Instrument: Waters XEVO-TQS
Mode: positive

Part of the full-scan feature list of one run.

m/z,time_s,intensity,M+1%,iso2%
833.714,300,2.4e7,-,-
834.098,303,2.4e7,-,-
736.873,304,2.4e7,-,-
833.586,307,2.3e7,-,-
487.749,308,2.5e7,-,-
832.498,310,2.3e7,-,-
240.202,312,2.3e7,-,-
327.394,314,2.4e7,-,-
833.842,315,2.5e7,-,-
833.714,318,2.3e7,-,-
536.269,319,2.5e7,-,-
408.693,321,3.1e7,-,-
833.650,321,2.2e7,-,-
832.370,322,2.6e7,-,-
694.628,323,2.3e7,-,-
831.602,326,2.9e7,-,-
832.498,327,2.6e7,-,-
513.801,328,2.6e7,-,-
757.483,328,2.5e7,-,-
612.377,328,2.4e7,-,-
712.550,328,2.4e7,-,-
240.138,330,2.4e7,-,-
736.809,332,2.3e7,-,-
303.644,335,3.0e7,-,-
694.692,338,2.5e7,-,-
737.129,338,2.3e7,-,-
240.202,338,2.3e7,-,-
408.693,339,2.8e7,-,-
833.714,339,2.6e7,-,-
409.525,339,2.5e7,-,-
535.693,340,2.6e7,-,-
832.370,340,2.4e7,-,-
535.629,340,2.3e7,-,-
834.098,340,2.2e7,-,-
832.306,344,2.8e7,-,-
715.366,346,2.6e7,-,-
536.269,347,2.5e7,-,-
585.173,351,2.8e7,-,-
585.237,351,2.7e7,-,-
585.109,351,2.6e7,-,-
